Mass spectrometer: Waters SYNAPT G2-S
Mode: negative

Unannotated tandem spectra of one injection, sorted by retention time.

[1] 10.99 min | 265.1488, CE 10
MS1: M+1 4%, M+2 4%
{"peak_list": [[159.896, 14], [170.959, 7], [230.827, 18], [265.150, 100]]}

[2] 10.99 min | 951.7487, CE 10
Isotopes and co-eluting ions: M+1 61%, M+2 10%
{"peak_list": [[145.028, 69], [245.279, 20], [331.189, 33], [406.846, 36], [478.908, 24], [525.207, 31], [535.137, 22], [582.761, 40], [605.043, 36], [639.781, 18], [683.240, 25], [721.741, 39], [772.180, 32], [782.269, 19], [807.473, 20], [816.018, 39], [847.540, 100], [852.331, 19], [951.752, 80]]}

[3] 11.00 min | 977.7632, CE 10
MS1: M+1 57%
{"peak_list": [[684.692, 33], [690.032, 17], [897.563, 27], [977.763, 100]]}

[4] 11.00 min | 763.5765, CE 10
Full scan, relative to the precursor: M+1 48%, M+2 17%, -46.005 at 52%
{"peak_list": [[285.004, 51], [342.804, 21], [374.762, 23], [495.204, 26], [578.886, 49], [578.923, 15], [607.442, 21], [644.715, 10], [661.260, 14], [717.568, 51], [718.569, 36], [730.266, 38], [763.568, 100]]}

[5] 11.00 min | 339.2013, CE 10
{"peak_list": [[67.032, 82], [159.891, 35], [170.014, 100], [183.008, 32], [190.936, 24], [209.069, 58], [212.886, 94], [268.801, 32], [274.885, 35], [285.004, 48], [296.139, 27], [313.032, 31], [323.255, 65], [339.196, 75]]}

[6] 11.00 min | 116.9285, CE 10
{"peak_list": [[99.924, 49], [99.927, 74], [116.928, 100]]}

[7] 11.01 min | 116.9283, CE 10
{"peak_list": [[50.975, 10], [66.079, 4], [66.948, 11], [67.909, 4], [76.064, 4], [77.094, 6], [78.994, 5], [80.042, 4], [88.910, 5], [99.037, 3], [99.924, 11], [99.927, 14], [103.992, 19], [104.941, 21], [109.053, 7], [109.861, 7], [110.069, 6], [116.928, 100]]}

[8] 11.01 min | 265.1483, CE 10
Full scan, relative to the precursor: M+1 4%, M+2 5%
{"peak_list": [[143.914, 7], [155.109, 6], [196.026, 9], [252.053, 9], [265.149, 100]]}

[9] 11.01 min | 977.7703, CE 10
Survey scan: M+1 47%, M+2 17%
{"peak_list": [[219.134, 7], [282.288, 8], [284.273, 6], [560.823, 5], [741.308, 6], [924.081, 8], [930.432, 13], [934.607, 6], [977.766, 100]]}

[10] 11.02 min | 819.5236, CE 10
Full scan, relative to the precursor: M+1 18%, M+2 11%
{"peak_list": [[277.214, 25], [277.221, 100], [278.224, 47], [314.782, 31], [568.539, 47], [576.721, 12], [611.076, 35], [690.673, 10], [726.431, 15], [801.666, 12], [819.529, 80]]}

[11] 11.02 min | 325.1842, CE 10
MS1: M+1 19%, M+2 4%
{"peak_list": [[183.008, 15], [183.014, 11], [197.027, 7], [202.180, 13], [209.073, 11], [243.836, 4], [299.266, 10], [325.185, 100]]}

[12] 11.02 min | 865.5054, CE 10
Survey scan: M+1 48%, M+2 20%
{"peak_list": [[356.846, 19], [461.427, 24], [514.824, 60], [646.792, 37], [715.029, 34], [716.968, 14], [719.749, 36], [823.541, 36], [865.494, 100]]}

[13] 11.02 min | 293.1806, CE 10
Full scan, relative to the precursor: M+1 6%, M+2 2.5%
{"peak_list": [[124.050, 89], [207.838, 46], [293.180, 100]]}

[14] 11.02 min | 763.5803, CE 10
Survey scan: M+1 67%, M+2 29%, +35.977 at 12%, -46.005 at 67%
{"peak_list": [[167.011, 19], [418.708, 74], [572.612, 32], [611.865, 41], [627.510, 60], [627.557, 45], [629.513, 22], [629.525, 17], [630.935, 26], [717.557, 31], [717.953, 22], [718.582, 26], [719.574, 25], [728.891, 18], [763.581, 100]]}

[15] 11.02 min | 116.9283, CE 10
{"peak_list": [[99.928, 100]]}

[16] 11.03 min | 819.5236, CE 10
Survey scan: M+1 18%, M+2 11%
{"peak_list": [[235.086, 23], [277.217, 100], [277.246, 18], [515.776, 34], [535.682, 15], [582.241, 15], [617.403, 10], [653.520, 13], [696.382, 13], [773.544, 9], [817.579, 8], [819.521, 7]]}

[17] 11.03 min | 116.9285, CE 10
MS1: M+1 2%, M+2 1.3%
{"peak_list": [[53.939, 8], [54.947, 20], [57.892, 9], [67.928, 18], [75.990, 12], [77.899, 14], [79.899, 6], [79.915, 9], [81.988, 5], [82.096, 10], [89.005, 9], [99.926, 84], [101.931, 6], [104.107, 6], [107.145, 10], [109.026, 7], [116.929, 100]]}

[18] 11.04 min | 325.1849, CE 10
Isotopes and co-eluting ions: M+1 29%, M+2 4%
{"peak_list": [[99.007, 10], [170.003, 5], [183.013, 18], [185.009, 10], [199.046, 12], [205.121, 11], [240.100, 12], [254.043, 4], [254.084, 11], [256.154, 5], [268.109, 13], [301.055, 8], [325.188, 100]]}

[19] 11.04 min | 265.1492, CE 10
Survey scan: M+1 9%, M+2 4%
{"peak_list": [[96.960, 39], [156.060, 14], [170.037, 29], [205.014, 21], [212.848, 24], [265.147, 100]]}

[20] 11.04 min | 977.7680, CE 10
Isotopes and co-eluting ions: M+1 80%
{"peak_list": [[281.252, 23], [651.845, 35], [731.786, 23], [740.484, 23], [782.755, 39], [857.598, 56], [877.273, 27], [932.766, 71], [933.750, 33], [977.767, 100]]}

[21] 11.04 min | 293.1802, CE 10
{"peak_list": [[96.958, 13], [141.092, 14], [203.061, 14], [225.087, 46], [239.075, 26], [264.022, 14], [293.178, 100]]}

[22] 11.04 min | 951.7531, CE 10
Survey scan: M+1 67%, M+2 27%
{"peak_list": [[238.955, 28], [287.150, 9], [340.792, 26], [412.129, 8], [686.861, 23], [705.422, 20], [754.002, 10], [759.584, 21], [933.732, 14], [951.749, 100]]}

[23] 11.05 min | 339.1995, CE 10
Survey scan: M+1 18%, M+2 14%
{"peak_list": [[183.011, 14], [221.086, 23], [224.125, 30], [293.210, 13], [304.787, 12], [339.202, 100]]}

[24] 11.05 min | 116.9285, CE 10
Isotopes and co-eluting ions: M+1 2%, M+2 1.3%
{"peak_list": [[53.113, 7], [78.242, 6], [99.926, 22], [107.803, 8], [116.928, 100]]}

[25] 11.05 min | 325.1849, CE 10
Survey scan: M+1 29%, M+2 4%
{"peak_list": [[146.964, 13], [148.954, 7], [173.894, 16], [185.078, 6], [215.958, 12], [246.196, 6], [279.094, 12], [286.026, 7], [298.065, 22], [325.187, 100]]}

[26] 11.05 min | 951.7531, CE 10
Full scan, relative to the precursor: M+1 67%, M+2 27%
{"peak_list": [[255.232, 38], [281.246, 98], [324.855, 34], [506.828, 39], [511.172, 36], [725.692, 100], [951.757, 52]]}

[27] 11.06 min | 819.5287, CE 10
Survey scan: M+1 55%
{"peak_list": [[76.960, 6], [111.066, 6], [120.979, 6], [138.987, 8], [163.972, 6], [171.949, 4], [209.235, 6], [213.067, 6], [250.179, 6], [277.218, 95], [278.018, 6], [278.216, 11], [278.224, 26], [289.734, 9], [307.167, 8], [311.859, 8], [366.057, 8], [378.318, 5], [418.714, 6], [419.188, 6], [480.794, 8], [489.064, 7], [500.071, 4], [516.317, 7], [587.702, 4], [620.708, 4], [654.984, 6], [655.657, 6], [658.494, 9], [773.498, 5], [773.526, 24], [774.532, 8], [780.632, 5], [793.848, 5], [805.555, 5], [819.528, 100]]}

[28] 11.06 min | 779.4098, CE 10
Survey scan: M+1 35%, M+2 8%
{"peak_list": [[199.167, 4], [389.152, 2], [425.155, 3], [440.382, 2], [451.836, 3], [490.099, 7], [510.226, 5], [527.879, 6], [542.806, 4], [564.222, 7], [590.251, 4], [598.114, 2], [598.488, 3], [640.857, 3], [647.422, 7], [647.515, 3], [656.922, 3], [678.777, 2], [691.388, 7], [692.413, 2], [709.247, 2], [754.255, 5], [766.173, 3], [779.409, 100]]}

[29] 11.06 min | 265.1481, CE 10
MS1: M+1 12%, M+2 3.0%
{"peak_list": [[152.916, 100], [265.150, 65]]}

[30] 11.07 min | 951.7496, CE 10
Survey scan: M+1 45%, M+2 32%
{"peak_list": [[284.269, 37], [755.702, 14], [759.905, 29], [784.303, 17], [789.135, 22], [792.688, 13], [800.583, 9], [837.268, 12], [864.160, 21], [951.751, 100]]}

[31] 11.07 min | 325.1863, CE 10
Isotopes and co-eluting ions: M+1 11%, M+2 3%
{"peak_list": [[112.988, 12], [133.027, 7], [170.001, 8], [183.011, 53], [190.929, 15], [231.998, 7], [235.177, 41], [241.034, 7], [325.185, 100]]}

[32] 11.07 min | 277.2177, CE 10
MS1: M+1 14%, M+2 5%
{"peak_list": [[187.939, 37], [205.196, 100], [227.074, 88], [277.221, 93]]}

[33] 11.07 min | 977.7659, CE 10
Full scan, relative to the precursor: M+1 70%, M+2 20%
{"peak_list": [[223.136, 35], [316.210, 25], [607.763, 43], [932.360, 17], [977.774, 100]]}

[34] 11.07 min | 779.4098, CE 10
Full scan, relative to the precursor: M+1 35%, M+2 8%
{"peak_list": [[199.171, 1], [341.106, 2], [352.183, 2], [381.196, 1], [425.162, 1], [425.172, 1], [509.231, 1], [510.243, 2], [543.163, 1], [574.566, 1], [581.888, 1], [585.151, 1], [586.103, 1], [586.969, 1], [601.015, 1], [604.193, 3], [607.331, 7], [608.335, 1], [610.954, 1], [631.495, 3], [636.603, 1], [649.341, 2], [650.347, 2], [650.384, 1], [661.963, 3], [680.004, 1], [691.425, 1], [692.392, 2], [716.707, 1], [734.704, 1], [735.426, 4], [779.407, 100]]}

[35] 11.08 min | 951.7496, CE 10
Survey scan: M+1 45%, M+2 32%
{"peak_list": [[597.136, 21], [885.536, 16], [951.763, 100]]}

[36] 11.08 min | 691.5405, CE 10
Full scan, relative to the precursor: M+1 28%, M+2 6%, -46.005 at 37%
{"peak_list": [[243.094, 62], [645.532, 39], [646.520, 30], [646.536, 27], [647.527, 67], [691.544, 100]]}

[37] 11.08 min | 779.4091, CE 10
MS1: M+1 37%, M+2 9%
{"peak_list": [[50.982, 1], [90.908, 1], [102.009, 1], [117.937, 1], [226.150, 1], [292.832, 1], [306.380, 1], [319.036, 1], [323.095, 1], [335.065, 1], [357.203, 1], [361.691, 1], [407.155, 2], [425.169, 3], [435.835, 1], [450.725, 1], [468.933, 1], [492.526, 2], [504.795, 1], [505.274, 1], [509.230, 1], [510.223, 2], [589.324, 1], [592.731, 1], [593.726, 1], [607.312, 2], [607.328, 2], [608.326, 1], [631.210, 1], [649.342, 4], [650.341, 1], [674.582, 1], [691.388, 3], [724.376, 1], [742.808, 1], [779.411, 100]]}

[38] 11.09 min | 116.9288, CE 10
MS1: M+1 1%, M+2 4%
{"peak_list": [[99.923, 16], [99.929, 44], [99.934, 47], [100.923, 18], [116.928, 100]]}

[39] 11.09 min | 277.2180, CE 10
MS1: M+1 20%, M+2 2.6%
{"peak_list": [[105.130, 5], [259.208, 10], [277.220, 100]]}

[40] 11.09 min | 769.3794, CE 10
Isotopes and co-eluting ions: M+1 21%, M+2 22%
{"peak_list": [[225.073, 5], [255.069, 6], [277.215, 7], [345.204, 3], [564.142, 8], [566.690, 6], [580.107, 5], [590.883, 2], [592.296, 4], [611.336, 3], [677.572, 3], [692.841, 6], [696.164, 3], [701.156, 4], [713.057, 6], [722.738, 2], [748.240, 9], [765.530, 3], [769.378, 100]]}
